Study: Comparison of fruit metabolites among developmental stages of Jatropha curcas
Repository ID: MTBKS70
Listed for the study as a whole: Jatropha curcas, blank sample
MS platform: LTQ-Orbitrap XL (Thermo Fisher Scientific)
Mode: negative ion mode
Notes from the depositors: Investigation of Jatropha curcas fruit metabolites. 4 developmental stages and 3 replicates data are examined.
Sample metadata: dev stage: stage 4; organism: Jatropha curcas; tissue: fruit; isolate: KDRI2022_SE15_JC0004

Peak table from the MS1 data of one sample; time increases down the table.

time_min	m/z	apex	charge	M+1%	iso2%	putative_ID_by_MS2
21.43	535.108	2.3e6	1	28	3
21.52	539.248	1.1e6	1	31	-
21.58	869.346	8.0e5	1	43	-
21.64	179.056	4.2e6	-	-	-
21.67	839.335	5.6e6	1	37	9
21.67	385.113	7.5e5	1	14	-
21.70	793.329	1.0e6	1	41	6
21.70	391.160	7.4e5	1	18	-
21.82	485.165	2.1e6	1	24	-
21.82	903.330	1.2e6	1	52	13
21.85	593.149	3.3e6	1	29	5
21.85	519.113	1.4e6	1	22	-
21.91	567.206	1.1e7	1	27	4
21.91	587.139	2.9e6	1	23	3
21.93	873.319	1.8e6	1	48	-
21.96	685.103	1.0e6	2	69	-
21.99	469.050	2.2e7	2	45	-
21.99	939.108	1.1e7	1	38	10
21.99	939.610	1.1e6	1	30	-
21.99	169.014	1.1e6	1	8	-
21.99	551.269	1.1e6	1	23	5
22.04	476.040	1.3e6	2	55	-
22.07	467.035	3.8e6	2	46	-
22.10	179.056	3.7e6	-	-	-
22.12	953.087	1.4e7	1	38	10
22.12	567.264	1.1e6	1	25	-
22.18	431.097	1.8e7	1	22	1
22.41	179.056	3.9e6	-	-	-
22.50	447.092	1.3e6	1	20	-
22.50	162.953	1.1e6	-	-	-
22.50	531.243	8.9e5	1	22	-
22.56	431.155	1.7e6	1	17	-
22.59	179.056	4.2e6	-	-	-
22.62	570.056	2.9e6	2	49	-
22.70	441.081	2.0e6	1	22	3
22.70	487.087	7.5e5	1	26	-
22.73	979.067	2.6e6	1	49	12
22.73	489.030	1.7e6	2	45	-
22.79	491.082	1.5e6	1	22	-
22.88	545.055	1.2e6	2	51	-
22.97	435.128	1.0e6	1	19	-
23.00	567.207	2.6e6	1	27	5
23.03	179.056	4.6e6	-	-	-
23.06	300.998	9.7e6	1	16	1
23.06	603.003	4.5e6	1	23	5
23.14	565.191	3.2e6	1	25	-
23.14	519.186	8.0e5	1	28	-
23.20	623.160	2.3e6	1	29	-
23.20	577.155	1.2e6	1	28	-
23.23	567.207	1.3e6	1	27	4
23.26	393.176	7.6e5	1	19	-
23.29	160.956	1.8e6	-	-	-
23.32	179.056	4.6e6	-	-	-
23.35	435.222	2.2e6	1	19	-
23.49	179.056	4.5e6	-	-	-
23.58	355.102	1.0e6	1	15	-
23.58	361.186	9.9e5	-	-	-
23.64	179.056	4.5e6	-	-	-
23.76	417.212	5.2e6	1	18	1
23.94	179.056	4.8e6	-	-	-
23.96	160.956	2.1e6	-	-	-
23.99	921.098	1.4e6	1	46	14
24.17	335.040	7.6e5	1	17	-
24.26	979.066	2.5e7	1	46	13
24.26	489.030	5.6e6	2	49	-
24.26	979.568	1.5e6	1	24	-
24.26	480.024	1.0e6	2	50	-
24.34	665.243	1.3e6	1	31	-
24.43	179.056	4.8e6	-	-	-
24.49	160.956	1.7e6	-	-	-
24.49	453.055	8.6e5	2	47	-
24.49	663.227	7.4e5	1	35	-
24.75	453.055	2.4e6	2	43	-
25.02	179.056	4.8e6	-	-	-
25.05	160.956	2.3e6	-	-	-
25.13	505.227	1.4e6	1	24	2
25.31	649.248	7.6e5	1	33	6
25.43	179.056	5.2e6	-	-	-
25.75	345.170	1.5e6	1	19	-
25.87	551.102	1.4e7	1	25	3
25.87	1057.207	2.3e6	1	51	17
25.87	343.045	1.7e6	1	17	-
25.87	541.074	7.8e5	1	22	26
25.90	854.206	1.1e6	1	43	12
26.40	179.056	5.4e6	-	-	-
26.64	179.056	5.5e6	-	-	-
26.78	162.953	1.5e6	-	-	-
26.81	179.056	5.6e6	-	-	-
27.08	348.101	6.8e6	1	17	-
27.08	394.107	1.3e6	-	-	-
27.08	440.927	9.5e5	-	-	-
27.08	264.967	7.4e5	-	-	-
27.14	160.956	2.3e6	-	-	-
27.22	179.056	6.0e6	-	-	-
27.25	225.061	1.1e7	-	-	-
27.49	585.232	2.4e6	1	29	6
27.49	631.238	1.6e6	1	33	6
27.64	162.953	1.5e6	-	-	-
27.93	179.056	5.4e6	-	-	-
28.19	179.056	5.9e6	-	-	-
28.40	657.107	1.3e6	1	28	5
28.58	230.985	1.7e6	1	5	-
28.58	294.981	1.5e6	1	6	-
28.69	160.956	2.6e6	-	-	-
28.75	179.056	5.9e6	-	-	-
28.99	179.056	6.1e6	-	-	-
29.19	570.067	8.0e5	-	-	-
29.61	218.962	6.5e6	1	8	1
29.61	438.930	7.5e5	-	-	-
29.63	659.392	8.3e5	-	-	-
29.72	179.056	5.0e6	-	-	-
29.99	327.217	1.2e7	1	19	1
30.01	676.325	8.3e5	1	38	-
30.25	160.956	2.6e6	-	-	-
30.31	161.045	1.7e6	-	-	-
30.34	179.056	6.3e6	-	-	-
30.51	160.956	2.7e6	-	-	-
30.60	179.056	5.9e6	-	-	-
30.69	932.403	9.2e5	1	51	15
30.72	978.409	2.5e6	1	49	15
31.07	160.956	2.7e6	-	-	-
31.22	179.056	6.2e6	-	-	-
31.31	329.232	4.0e6	1	15	-
31.40	160.956	2.7e6	-	-	-
31.48	179.056	5.8e6	-	-	-
31.51	160.956	2.7e6	-	-	-
31.69	179.056	5.0e6	-	-	-
31.98	179.056	5.5e6	-	-	-
32.01	344.978	1.1e6	1	7	-
32.01	280.982	8.7e5	1	8	-
32.15	433.235	9.4e6	1	22	2
32.68	160.956	3.0e6	-	-	-
32.91	179.056	5.4e6	-	-	-
33.00	162.953	1.9e6	-	-	-
33.09	160.956	3.0e6	-	-	-
33.33	162.953	1.9e6	-	-	-
33.38	179.056	5.6e6	-	-	-
33.80	160.956	3.1e6	-	-	-
33.94	162.953	2.1e6	1	6	-
33.94	697.210	1.4e6	-	-	-
33.94	568.070	1.3e6	-	-	-
34.12	179.056	4.2e6	-	-	-
34.47	160.956	3.2e6	-	-	-
34.53	343.045	1.1e6	1	16	-
34.59	179.056	5.2e6	-	-	-
34.65	160.956	3.2e6	-	-	-
34.83	179.056	4.8e6	-	-	-
35.18	225.061	5.0e6	-	-	-
35.27	160.956	3.2e6	-	-	-
35.30	1145.683	8.6e5	-	-	-
35.41	160.956	3.2e6	-	-	-
35.47	315.123	7.7e5	1	15	-
35.56	225.061	5.8e6	-	-	-
35.56	179.056	5.1e6	-	-	-
35.59	160.956	3.4e6	-	-	-
35.59	207.059	2.2e6	1	9	-
35.65	162.953	2.3e6	-	-	-
35.95	162.953	2.1e6	-	-	-
36.12	225.061	5.6e6	-	-	-
36.21	179.056	4.7e6	-	-	-
36.42	721.362	6.1e6	1	30	7
36.62	225.061	4.7e6	-	-	-
36.65	481.255	9.9e5	1	22	-
36.73	251.071	4.1e7	1	17	1
36.73	503.148	8.7e6	1	30	4
36.73	600.179	1.8e6	1	32	5
36.73	287.047	1.6e6	1	14	29
36.73	471.039	1.2e6	1	23	63
36.81	293.175	9.8e5	1	16	-
36.90	802.467	2.2e6	1	9	30
36.90	803.459	1.5e6	1	42	9
36.93	828.481	1.4e6	1	38	-
37.01	765.486	4.8e7	1	42	8
37.01	811.491	2.7e7	1	42	9
37.01	985.455	5.9e6	1	46	48
37.01	721.460	4.2e6	1	35	7
37.01	1114.595	3.5e6	1	56	17
37.04	721.443	8.3e5	1	28	-
37.10	801.463	6.4e6	-	-	-
37.16	721.363	2.0e6	1	34	9
37.22	179.056	4.2e6	-	-	-
37.33	162.953	2.1e6	-	-	-
37.36	348.101	5.8e6	-	-	-
37.42	207.059	2.1e6	-	-	-
37.45	160.956	3.5e6	-	-	-
37.69	1145.683	8.4e5	-	-	-
37.86	474.261	1.8e6	1	23	2
38.04	160.956	3.3e6	-	-	-
38.28	207.059	2.0e6	-	-	-
38.34	349.105	8.8e5	1	9	-
38.42	160.956	3.7e6	-	-	-
38.60	723.378	8.3e5	1	37	9
38.66	179.056	3.4e6	-	-	-
38.81	593.271	4.8e6	1	24	4
38.93	445.234	2.7e6	1	24	3
38.99	207.059	2.1e6	-	-	-
39.19	179.056	4.0e6	-	-	-
39.31	162.953	2.3e6	-	-	-
39.43	220.959	3.9e6	-	-	-
39.46	162.953	2.2e6	-	-	-
39.63	162.953	2.2e6	-	-	-
39.66	160.956	3.6e6	-	-	-
39.66	568.070	9.9e5	-	-	-
39.66	659.392	7.4e5	1	41	-
39.69	875.323	1.2e6	-	-	-
39.75	162.953	2.4e6	-	-	-
39.75	207.059	2.3e6	-	-	-
40.16	908.543	4.1e6	1	41	11
40.16	898.514	1.5e6	1	47	23
40.37	160.956	3.5e6	-	-	-
40.37	162.953	2.3e6	-	-	-
40.43	225.061	3.5e6	-	-	-
40.52	476.277	2.8e6	1	21	3
40.52	162.953	2.4e6	-	-	-
40.64	562.313	1.5e6	1	28	5
40.78	559.310	9.8e6	1	26	4
40.78	862.414	1.0e6	1	38	9
40.90	162.953	2.4e6	-	-	-
41.08	160.956	3.6e6	-	-	-
41.28	483.271	9.8e6	1	23	2
41.37	577.267	8.8e5	1	28	-
41.43	559.310	2.5e6	1	27	4
41.51	160.956	3.6e6	-	-	-
41.98	440.927	8.0e5	-	-	-
42.37	160.956	4.1e6	-	-	-
42.42	162.953	2.5e6	-	-	-
42.48	595.287	3.1e6	1	26	5
42.66	485.274	7.5e5	1	26	-
42.98	162.953	2.6e6	-	-	-
43.40	561.326	9.3e5	1	33	6
43.46	162.953	2.6e6	-	-	-
43.54	160.956	4.1e6	-	-	-
43.66	160.956	3.9e6	-	-	-
43.90	160.956	4.0e6	-	-	-
43.96	162.953	2.5e6	-	-	-
44.19	225.061	1.5e6	-	-	-
44.25	162.953	2.6e6	-	-	-
44.34	749.531	1.2e6	-	-	-
44.96	409.235	7.9e5	-	-	-
45.08	564.329	1.2e6	1	28	5
45.22	160.956	3.5e6	-	-	-
45.52	160.956	4.2e6	-	-	-
45.52	162.953	2.6e6	-	-	-
45.75	265.147	4.2e6	1	12	3
46.14	160.956	4.1e6	-	-	-
46.14	207.059	2.1e6	-	-	-
46.64	431.219	9.9e6	1	22	2
46.64	780.328	9.7e5	1	39	13
46.67	152.996	7.7e5	-	-	-
46.78	160.956	4.0e6	-	-	-
47.46	207.059	2.1e6	-	-	-
47.52	160.956	4.3e6	-	-	-
47.58	162.953	2.8e6	-	-	-
47.67	697.210	1.5e6	-	-	-
47.96	160.956	4.2e6	-	-	-
47.96	162.953	2.9e6	-	-	-
48.37	162.953	2.7e6	-	-	-
48.55	160.956	4.2e6	-	-	-
49.02	162.953	2.7e6	-	-	-
49.37	160.956	4.5e6	-	-	-
49.37	162.953	3.0e6	-	-	-
49.64	309.173	3.0e6	1	12	-
49.97	160.956	3.8e6	-	-	-	C6H3Cl2O-
49.99	162.953	2.4e6	-	-	-
50.32	160.956	4.7e6	-	-	-	C6H3Cl2O-
50.35	687.576	5.1e6	1	39	4
50.35	162.953	3.1e6	1	6	-
50.50	1178.427	1.7e6	-	-	-
50.80	1179.430	9.9e5	-	-	-
50.86	160.956	4.0e6	-	-	-
51.04	160.956	3.9e6	-	-	-
51.19	160.956	3.8e6	-	-	-
51.28	353.199	1.7e6	1	16	4
51.37	162.953	2.6e6	-	-	-
51.43	679.544	1.2e6	-	-	-
51.94	160.956	4.0e6	-	-	-
51.97	678.551	1.5e6	-	-	-
52.55	162.953	2.4e6	-	-	-
52.64	861.540	1.5e6	-	-	-
52.67	677.547	3.9e6	-	-	-
52.67	160.956	3.9e6	-	-	-
52.67	990.680	3.1e6	1	63	-
52.67	162.953	2.5e6	-	-	-
52.67	751.566	2.0e6	1	46	35
52.67	863.536	9.4e5	1	58	-
52.67	935.558	7.8e5	1	65	-
52.73	862.543	7.4e5	-	-	-
53.73	162.953	2.4e6	-	-	-
54.31	160.956	3.4e6	-	-	-
54.34	293.178	8.8e5	-	-	-
55.21	160.956	3.7e6	-	-	-
55.55	1064.698	1.3e6	1	71	-
55.64	162.953	2.4e6	-	-	-
56.21	160.956	3.4e6	-	-	-
56.88	761.595	1.7e6	1	52	-
56.88	704.566	1.2e6	-	-	-
56.88	778.585	1.1e6	1	45	-
56.88	715.589	8.1e5	1	40	13
